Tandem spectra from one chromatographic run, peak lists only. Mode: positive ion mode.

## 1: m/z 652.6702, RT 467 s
88.1134 = 186;
261.1091 = 21;
262.1075 = 70;
299.3050 = 8;
414.2664 = 10;
507.4234 = 22;
565.5576 = 11;
565.5760 = 34;
611.4065 = 47;
635.3816 = 48;
635.5967 = 148;
635.6395 = 12;
652.6695 = 999

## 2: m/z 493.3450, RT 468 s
60.0862 = 14;
102.1273 = 373;
103.0867 = 12;
103.1310 = 104;
327.2522 = 77;
363.1747 = 22;
364.1665 = 60;
364.1898 = 41;
377.2667 = 15;
420.2342 = 8;
420.2588 = 16;
476.2981 = 150;
493.3516 = 999

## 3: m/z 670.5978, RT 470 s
88.1126 = 297;
279.0867 = 19;
280.2543 = 23;
515.5583 = 47;
635.5569 = 116;
653.2852 = 177;
670.6025 = 999

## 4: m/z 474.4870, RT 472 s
107.0715 = 551;
275.2524 = 205;
289.2747 = 212;
313.1982 = 226;
313.2352 = 302;
327.2526 = 346;
355.2887 = 120;
377.3213 = 151;
414.2597 = 85;
414.2725 = 180;
439.3787 = 999;
439.4017 = 105;
457.4547 = 299;
474.4830 = 887

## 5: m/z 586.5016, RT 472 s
88.1123 = 679;
313.2729 = 757;
327.2541 = 166;
355.2901 = 48;
369.2704 = 61;
383.3159 = 63;
397.3240 = 127;
413.2630 = 52;
425.3283 = 53;
425.3604 = 224;
551.5020 = 786;
569.5184 = 76;
569.5319 = 61;
586.4993 = 999

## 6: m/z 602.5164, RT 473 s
59.0637 = 14;
88.1126 = 352;
212.1687 = 20;
328.2462 = 33;
385.3219 = 18;
413.3519 = 37;
440.3739 = 64;
441.3870 = 96;
469.4026 = 20;
585.3374 = 11;
602.5132 = 999

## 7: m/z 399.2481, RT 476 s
57.0710 = 43;
59.0638 = 78;
143.0099 = 44;
199.0720 = 203;
214.9544 = 71;
234.9014 = 37;
256.9605 = 143;
274.9771 = 175;
294.9186 = 83;
299.1613 = 210;
338.9660 = 999;
339.0312 = 67;
356.9786 = 69;
381.3240 = 47

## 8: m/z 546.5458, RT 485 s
89.0628 = 72;
151.0954 = 459;
333.2974 = 71;
347.3124 = 55;
355.2842 = 164;
356.2848 = 340;
357.2328 = 50;
357.2898 = 511;
383.3169 = 78;
384.3188 = 228;
385.3202 = 405;
427.3026 = 76;
511.2837 = 53;
546.5439 = 999

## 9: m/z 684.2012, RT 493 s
221.0827 = 22;
225.0429 = 22;
281.0497 = 61;
281.0670 = 21;
324.9812 = 21;
341.0160 = 183;
355.0732 = 172;
359.0235 = 47;
400.9803 = 91;
429.0880 = 309;
624.3046 = 35;
643.2828 = 54;
682.0007 = 18;
684.2026 = 999

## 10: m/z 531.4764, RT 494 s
107.0505 = 422;
149.0588 = 661;
163.1179 = 159;
167.0700 = 276;
328.2593 = 161;
342.2797 = 240;
350.8774 = 133;
356.2852 = 269;
370.2603 = 205;
370.3060 = 137;
419.3600 = 999;
471.2578 = 154;
475.4131 = 986;
531.4691 = 615

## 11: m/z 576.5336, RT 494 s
494.3628 = 125;
576.5362 = 999

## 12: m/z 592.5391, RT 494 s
59.0650 = 587;
60.0577 = 17;
202.2161 = 122;
495.4035 = 159;
512.4177 = 259;
590.6303 = 104;
592.5331 = 999

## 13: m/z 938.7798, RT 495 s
113.1345 = 22;
149.0231 = 117;
149.0608 = 21;
167.0331 = 29;
167.0688 = 24;
261.1483 = 33;
279.1588 = 84;
391.2835 = 999;
408.3096 = 49;
419.3506 = 192;
475.4141 = 346;
531.4747 = 71;
548.5043 = 594;
938.7797 = 290

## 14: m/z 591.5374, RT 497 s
59.0631 = 270;
60.0653 = 43;
60.0823 = 17;
133.0894 = 12;
200.2368 = 37;
201.2386 = 26;
471.1860 = 9;
531.2186 = 22;
533.3421 = 25;
573.5935 = 11;
574.3961 = 28;
574.5674 = 8;
589.4908 = 9;
591.5328 = 999

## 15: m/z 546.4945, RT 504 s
147.0411 = 70;
165.0537 = 244;
203.1094 = 82;
221.1177 = 259;
259.1689 = 301;
277.1762 = 125;
355.2949 = 52;
356.2920 = 145;
357.2895 = 193;
384.3148 = 77;
385.3234 = 175;
427.3019 = 89;
473.3990 = 154;
529.4594 = 999

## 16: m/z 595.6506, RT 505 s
59.0621 = 22;
88.1129 = 999;
339.3349 = 23;
458.0166 = 80;
518.4703 = 114;
535.4841 = 87;
577.5985 = 90;
578.4919 = 90;
578.5974 = 361;
595.6486 = 560

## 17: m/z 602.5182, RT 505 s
88.1129 = 601;
103.1351 = 15;
195.1215 = 20;
217.1192 = 29;
357.2869 = 28;
440.3840 = 31;
483.3769 = 32;
537.2426 = 34;
602.5182 = 999

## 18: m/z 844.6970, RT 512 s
163.1119 = 22;
201.0290 = 29;
219.1755 = 63;
243.0764 = 184;
299.1382 = 43;
351.1335 = 242;
407.1953 = 205;
463.2572 = 71;
589.3973 = 97;
645.4646 = 151;
771.5947 = 33;
827.6648 = 999;
844.6928 = 298

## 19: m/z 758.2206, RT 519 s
147.0652 = 11;
207.0320 = 8;
221.0841 = 31;
281.0502 = 124;
295.1027 = 9;
299.0609 = 26;
326.9657 = 11;
341.0163 = 63;
355.0697 = 49;
359.0273 = 10;
415.0358 = 52;
429.0883 = 85;
503.1064 = 122;
758.2195 = 999

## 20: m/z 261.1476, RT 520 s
98.9759 = 999;
99.9800 = 357;
116.9858 = 78;
140.0029 = 181;
141.0040 = 172;
158.9969 = 297;
159.0320 = 202;
159.9963 = 240;
160.0333 = 102;
177.0456 = 123;
178.0125 = 105;
201.0257 = 72;
201.0658 = 86;
220.0587 = 155

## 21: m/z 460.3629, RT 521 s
57.0735 = 52;
69.0454 = 46;
88.1143 = 36;
127.1125 = 107;
155.1401 = 32;
271.1879 = 542;
299.1860 = 153;
299.2201 = 999;
327.2500 = 503;
355.2845 = 543;
363.3029 = 55;
380.3417 = 34;
443.3222 = 31;
460.3618 = 800

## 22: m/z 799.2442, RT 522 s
59.0631 = 115;
149.0199 = 18;
149.0279 = 115;
279.1648 = 21;
390.0386 = 34;
391.2833 = 383;
392.2718 = 30;
402.9589 = 17;
409.3044 = 17;
530.7603 = 20;
693.0125 = 23;
694.8956 = 34;
781.5881 = 36;
799.2448 = 999

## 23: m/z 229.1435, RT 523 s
55.0559 = 517;
56.0631 = 72;
59.0639 = 591;
95.9643 = 447;
98.9737 = 167;
127.9519 = 679;
127.9631 = 326;
147.0613 = 699;
168.9794 = 999;
169.0867 = 250;
194.1676 = 268

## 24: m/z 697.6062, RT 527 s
59.0634 = 162;
353.2224 = 18;
413.2590 = 19;
533.2513 = 29;
580.5435 = 8;
582.5372 = 60;
582.5630 = 13;
600.5295 = 31;
680.4340 = 25;
697.6077 = 999

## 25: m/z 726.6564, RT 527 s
88.1129 = 633;
319.2798 = 32;
335.1278 = 73;
335.1371 = 71;
336.1337 = 83;
395.3070 = 36;
413.2697 = 60;
668.6245 = 203;
668.6740 = 35;
685.4332 = 312;
709.5477 = 24;
726.6481 = 999

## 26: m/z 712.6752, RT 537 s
88.1128 = 233;
102.1258 = 46;
439.3769 = 73;
495.4280 = 31;
551.4969 = 123;
565.5523 = 17;
615.5050 = 17;
653.1586 = 18;
671.2485 = 18;
694.6725 = 74;
695.3645 = 18;
695.5908 = 18;
695.6243 = 18;
712.6796 = 999

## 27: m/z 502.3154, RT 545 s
88.1132 = 499;
127.1095 = 52;
165.0950 = 42;
313.2042 = 61;
313.2735 = 45;
327.2527 = 401;
341.2261 = 259;
341.2489 = 57;
341.2669 = 226;
355.2818 = 136;
467.3984 = 51;
467.4130 = 69;
485.3405 = 86;
502.3166 = 999

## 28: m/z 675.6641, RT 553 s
360.3523 = 584;
640.6280 = 999;
658.6384 = 36;
675.6653 = 180

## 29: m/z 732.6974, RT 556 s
74.0633 = 9;
74.0984 = 51;
75.0581 = 17;
88.1129 = 140;
183.2102 = 9;
337.2405 = 26;
639.6199 = 6;
640.6315 = 23;
679.6735 = 7;
696.5820 = 62;
715.5062 = 20;
715.6647 = 9;
730.3453 = 7;
732.6979 = 999

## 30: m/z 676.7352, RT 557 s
360.3516 = 195;
361.3556 = 207;
639.5720 = 25;
640.6262 = 54;
641.6273 = 999;
643.2865 = 38;
659.6406 = 46

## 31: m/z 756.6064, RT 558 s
337.2401 = 192;
355.2526 = 61;
397.2920 = 19;
416.3058 = 14;
696.5825 = 409;
714.5941 = 34;
756.6038 = 999

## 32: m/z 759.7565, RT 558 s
100.1129 = 37;
100.1208 = 22;
102.1285 = 999;
337.2372 = 108;
337.2636 = 29;
338.2427 = 52;
339.2311 = 29;
355.2488 = 42;
696.5801 = 171;
697.6064 = 21;
698.5741 = 27;
699.5899 = 134;
759.7599 = 660

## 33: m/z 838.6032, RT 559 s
419.2433 = 105;
680.6301 = 26;
761.4986 = 61;
773.5451 = 34;
778.5842 = 999;
791.5405 = 21;
838.6100 = 477

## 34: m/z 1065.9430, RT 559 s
149.0230 = 97;
167.0342 = 30;
261.1469 = 33;
279.1592 = 61;
360.3520 = 35;
391.2835 = 999;
408.3120 = 33;
640.6265 = 733;
658.6342 = 32;
675.6652 = 248;
1065.9368 = 226

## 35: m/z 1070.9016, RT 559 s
413.2654 = 888;
663.4541 = 28;
680.6185 = 999;
1070.8932 = 844

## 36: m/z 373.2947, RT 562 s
59.0626 = 60;
98.9757 = 132;
245.2278 = 143;
263.2394 = 131;
266.9950 = 59;
271.9415 = 999;
289.9482 = 372;
312.9639 = 87;
312.9952 = 87;
329.0435 = 66;
331.9659 = 85;
355.2861 = 245;
356.1097 = 245;
373.2932 = 126

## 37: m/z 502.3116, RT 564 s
57.0734 = 71;
88.1134 = 518;
127.1133 = 143;
155.1418 = 63;
299.2087 = 132;
313.2314 = 193;
327.2530 = 847;
341.2301 = 999;
341.2619 = 342;
355.2875 = 308;
369.2612 = 105;
467.4174 = 78;
485.3323 = 96;
485.3634 = 120

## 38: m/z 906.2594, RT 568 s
221.0845 = 29;
281.0517 = 22;
295.1022 = 14;
341.0167 = 37;
355.0705 = 102;
359.0340 = 6;
415.0341 = 13;
429.0887 = 155;
503.1085 = 16;
516.4296 = 9;
577.1223 = 11;
889.2307 = 10;
906.2587 = 999

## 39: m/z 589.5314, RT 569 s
59.0625 = 305;
59.0706 = 82;
71.0869 = 19;
88.1154 = 46;
89.1268 = 21;
199.0614 = 41;
413.2627 = 48;
413.2879 = 45;
469.0950 = 16;
470.3484 = 63;
521.3858 = 42;
527.1732 = 67;
589.5268 = 999

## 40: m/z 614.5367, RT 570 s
88.1136 = 389;
268.9811 = 49;
281.0182 = 72;
309.0781 = 73;
313.2729 = 90;
327.2822 = 54;
341.3024 = 120;
439.3965 = 99;
549.3235 = 128;
563.3448 = 126;
579.3641 = 76;
579.5364 = 284;
597.3777 = 175;
614.5293 = 999

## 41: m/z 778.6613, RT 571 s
209.0115 = 31;
221.0471 = 115;
237.0426 = 88;
461.2906 = 35;
473.3288 = 177;
479.3008 = 44;
491.3394 = 191;
507.3336 = 35;
725.6061 = 67;
731.5798 = 47;
743.6198 = 999;
760.6435 = 29;
761.6310 = 288;
778.6555 = 740

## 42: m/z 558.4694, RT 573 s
59.0640 = 158;
88.1136 = 646;
102.1264 = 79;
127.1120 = 22;
355.2863 = 541;
369.2665 = 75;
369.2977 = 38;
383.3177 = 211;
397.2890 = 39;
397.3241 = 391;
541.4003 = 91;
558.4739 = 999

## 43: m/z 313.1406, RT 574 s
65.0415 = 26;
91.0556 = 999;
105.0305 = 166;
149.0220 = 985;
205.0845 = 496;
205.0928 = 139;
205.1132 = 139;
269.0395 = 212;
271.9433 = 320;
289.9469 = 165;
289.9601 = 165;
313.1422 = 344

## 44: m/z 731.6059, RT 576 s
59.0622 = 112;
549.4278 = 40;
671.3731 = 15;
671.5359 = 29;
714.4768 = 213;
731.6020 = 999

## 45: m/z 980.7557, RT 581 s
291.2308 = 74;
655.4902 = 106;
963.7246 = 999;
980.7505 = 247

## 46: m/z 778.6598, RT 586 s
221.0471 = 95;
237.0424 = 83;
239.0593 = 22;
253.0369 = 24;
461.2917 = 31;
473.3306 = 126;
479.3044 = 35;
489.3239 = 40;
491.3422 = 147;
725.6130 = 48;
731.5698 = 32;
743.6160 = 999;
761.6289 = 239;
778.6602 = 706

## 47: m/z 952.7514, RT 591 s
291.2311 = 61;
621.2906 = 78;
627.4944 = 128;
639.3026 = 42;
655.5020 = 29;
845.5455 = 111;
863.5576 = 175;
875.5764 = 22;
887.6306 = 32;
887.6519 = 24;
905.6158 = 41;
905.6468 = 54;
917.7534 = 45;
935.7318 = 999

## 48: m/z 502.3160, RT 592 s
88.1133 = 567;
127.1102 = 59;
299.2274 = 81;
313.2017 = 130;
313.2379 = 139;
327.2531 = 662;
341.2322 = 729;
341.2652 = 444;
355.2878 = 266;
383.3252 = 61;
467.3988 = 85;
467.4146 = 240;
485.3556 = 127;
502.3166 = 999

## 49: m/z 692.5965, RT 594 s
149.1319 = 35;
161.0950 = 35;
191.1056 = 48;
191.1754 = 41;
219.1370 = 50;
397.3062 = 35;
414.2668 = 39;
415.3210 = 113;
455.3514 = 101;
593.5052 = 34;
599.2338 = 28;
675.5659 = 223;
675.6964 = 56;
692.5970 = 999

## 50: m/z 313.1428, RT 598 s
91.0555 = 832;
98.9764 = 43;
105.0297 = 70;
149.0231 = 999;
192.9015 = 58;
205.0845 = 284;
221.1310 = 89;
223.9967 = 40;
226.9858 = 173;
239.0672 = 46;
269.0338 = 55;
271.9337 = 113;
289.9487 = 65;
313.1433 = 298

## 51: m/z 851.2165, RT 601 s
295.0651 = 91;
546.7515 = 143;
547.7620 = 180;
548.7761 = 134;
549.7730 = 136;
610.8741 = 156;
611.8777 = 108;
799.6140 = 132;
803.6049 = 112;
815.6606 = 379;
816.6523 = 95;
817.6306 = 145;
833.6663 = 153;
851.2180 = 999

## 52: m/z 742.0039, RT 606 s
468.4131 = 9;
576.8489 = 14;
577.8522 = 231;
659.9299 = 124;
706.6822 = 10;
742.0078 = 999

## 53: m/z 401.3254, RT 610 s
59.0653 = 350;
88.1140 = 999;
89.1165 = 291;
128.9491 = 73;
256.9622 = 365;
258.9581 = 77;
280.9273 = 758;
296.9598 = 365;
316.9451 = 185;
340.9751 = 296;
341.0794 = 362;
341.0946 = 89;
366.3106 = 122;
383.3221 = 376

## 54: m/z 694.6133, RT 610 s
153.0908 = 33;
191.1074 = 20;
191.1784 = 28;
219.1379 = 30;
265.2523 = 32;
417.3372 = 45;
457.3649 = 90;
471.3794 = 37;
485.3997 = 38;
579.5333 = 999;
677.5836 = 199;
694.6063 = 875

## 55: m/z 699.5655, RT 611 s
120.9668 = 6;
579.5390 = 103;
601.5200 = 147;
697.3337 = 9;
699.5670 = 999

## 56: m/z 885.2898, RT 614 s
579.8226 = 28;
580.8287 = 385;
581.8353 = 212;
582.8397 = 17;
611.8787 = 15;
612.8851 = 208;
613.8917 = 103;
614.8940 = 9;
885.2896 = 999

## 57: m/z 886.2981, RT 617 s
580.8271 = 41;
581.8339 = 453;
582.8380 = 38;
612.8830 = 19;
613.8901 = 238;
614.8935 = 19;
886.2935 = 999

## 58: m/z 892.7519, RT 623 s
323.0992 = 133;
339.0948 = 57;
575.3740 = 242;
591.3763 = 85;
593.3922 = 135;
603.4023 = 27;
603.4266 = 22;
815.6185 = 37;
815.6439 = 67;
827.6577 = 664;
845.6694 = 545;
857.7045 = 999;
875.7199 = 381;
892.7410 = 877

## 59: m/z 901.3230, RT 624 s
595.8556 = 23;
596.8551 = 284;
597.8629 = 173;
598.8665 = 16;
611.8729 = 10;
612.8872 = 175;
613.8906 = 84;
614.9139 = 8;
901.3165 = 999

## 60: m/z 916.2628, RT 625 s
610.8694 = 96;
611.8779 = 999;
612.8848 = 892;
613.8898 = 368;
614.8942 = 37;
916.2533 = 35

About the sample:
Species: Homo sapiens
Method: positive mode
Clinical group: epiretinal membrane
Material: vitreous body
Dataset: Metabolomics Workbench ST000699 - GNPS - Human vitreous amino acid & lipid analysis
